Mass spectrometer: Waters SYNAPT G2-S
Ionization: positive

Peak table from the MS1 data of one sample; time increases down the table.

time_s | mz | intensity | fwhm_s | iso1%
436 | 118.0655 | 1.3e3 | 76 | -
436 | 285.1842 | 9.6e2 | 30 | -
441 | 444.2553 | 1.8e3 | 21 | -
441 | 249.1636 | 1.7e3 | 25 | -
441 | 281.1889 | 1.7e3 | 26 | -
441 | 267.5991 | 1.6e3 | 26 | -
441 | 517.2600 | 1.6e3 | 21 | -
441 | 285.1078 | 1.5e3 | 21 | -
441 | 163.1119 | 1.5e3 | 30 | -
441 | 265.1944 | 1.4e3 | 26 | -
441 | 175.1116 | 8.4e2 | 38 | -
444 | 170.1082 | 1.9e3 | 25 | -
444 | 408.2184 | 1.8e3 | 21 | -
444 | 235.1485 | 1.8e3 | 26 | -
444 | 544.1803 | 1.6e3 | 30 | -
444 | 815.4047 | 1.6e3 | 21 | -
444 | 207.1168 | 1.5e3 | 30 | -
444 | 182.1069 | 1.5e3 | 21 | -
444 | 189.0702 | 1.4e3 | 21 | -
444 | 436.1455 | 1.4e3 | 25 | -
444 | 823.3820 | 1.4e3 | 25 | -
444 | 281.2255 | 1.3e3 | 33 | -
444 | 192.0812 | 1.3e3 | 35 | -
444 | 275.1269 | 1.2e3 | 21 | -
444 | 176.0624 | 1.2e3 | 21 | -
444 | 315.1953 | 8.5e2 | 42 | -
449 | 425.3035 | 2.0e3 | 68 | -
449 | 451.2779 | 1.4e3 | 42 | -
449 | 598.2122 | 1.3e3 | 30 | -
453 | 277.1407 | 1.8e3 | 38 | -
453 | 233.1528 | 1.7e3 | 64 | -
453 | 401.2281 | 1.3e3 | 30 | -
458 | 333.2051 | 1.5e3 | 29 | -
458 | 395.2931 | 1.4e3 | 71 | -
458 | 579.2667 | 1.4e3 | 34 | -
458 | 291.1568 | 1.3e3 | 26 | -
462 | 189.1646 | 1.7e3 | 21 | -
462 | 494.2543 | 1.6e3 | 29 | -
462 | 520.3061 | 1.4e3 | 17 | -
462 | 476.2444 | 1.1e3 | 16 | -
462 | 762.5035 | 9.0e2 | 62 | -
462 | 812.5206 | 7.7e2 | 45 | -
465 | 534.2466 | 1.7e3 | 42 | -
465 | 537.2805 | 1.4e3 | 38 | -
465 | 320.1446 | 1.0e3 | 45 | -
465 | 195.9120 | 9.3e2 | 26 | -
465 | 426.3156 | 7.2e2 | 16 | -
470 | 788.5137 | 9.7e2 | 41 | -
470 | 319.2265 | 7.9e2 | 26 | -
470 | 330.1284 | 7.1e2 | 38 | -
470 | 243.8844 | 6.8e2 | 41 | -
474 | 293.2090 | 1.7e3 | 46 | -
474 | 277.1766 | 1.3e3 | 29 | -
474 | 487.3388 | 1.2e3 | 33 | -
474 | 387.2862 | 9.5e2 | 41 | -
474 | 112.9670 | 7.2e2 | 46 | -
474 | 349.2007 | 6.1e2 | 41 | -
474 | 163.1482 | 5.8e2 | 21 | -
479 | 441.2979 | 1.8e3 | 17 | -
479 | 622.3045 | 1.5e3 | 41 | -
479 | 347.1825 | 1.5e3 | 73 | -
479 | 582.3103 | 1.4e3 | 43 | -
479 | 399.2128 | 1.3e3 | 33 | -
479 | 478.2975 | 1.2e3 | 17 | -
479 | 625.3591 | 1.2e3 | 42 | -
479 | 345.2060 | 1.0e3 | 33 | -
479 | 343.1915 | 1.0e3 | 59 | -
479 | 459.3086 | 9.8e2 | 46 | -
479 | 647.3398 | 8.6e2 | 43 | -
479 | 651.5304 | 6.4e2 | 38 | -
479 | 161.0962 | 4.8e2 | 29 | -
482 | 538.2503 | 1.4e3 | 26 | -
482 | 390.9930 | 1.2e3 | 55 | -
482 | 563.2948 | 9.4e2 | 59 | -
482 | 215.1262 | 7.5e2 | 38 | -
482 | 717.5199 | 7.5e2 | 38 | -
482 | 393.2389 | 7.0e2 | 17 | -
487 | 592.2625 | 1.6e3 | 55 | 49
487 | 568.2621 | 9.0e2 | 33 | -
487 | 524.2958 | 8.9e2 | 38 | -
487 | 447.3450 | 8.8e2 | 26 | -
487 | 429.3348 | 7.5e2 | 21 | -
491 | 117.9597 | 1.7e3 | 153 | -
491 | 293.1729 | 1.2e3 | 26 | -
491 | 527.3158 | 1.0e3 | 33 | -
491 | 619.2838 | 9.2e2 | 38 | -
491 | 619.3125 | 8.9e2 | 34 | -
491 | 667.2818 | 8.1e2 | 29 | -
491 | 155.0110 | 7.2e2 | 43 | -
491 | 103.9562 | 6.6e2 | 34 | -
495 | 373.1975 | 1.4e3 | 16 | -
495 | 383.2183 | 1.1e3 | 17 | -
495 | 249.1839 | 1.1e3 | 59 | -
495 | 743.5371 | 9.3e2 | 45 | -
495 | 215.8891 | 6.0e2 | 41 | -
495 | 199.1803 | 6.0e2 | 21 | -
495 | 205.1587 | 5.8e2 | 29 | -
500 | 667.3130 | 1.7e3 | 89 | 35
500 | 639.2850 | 1.6e3 | 38 | -
500 | 361.1998 | 1.6e3 | 29 | -
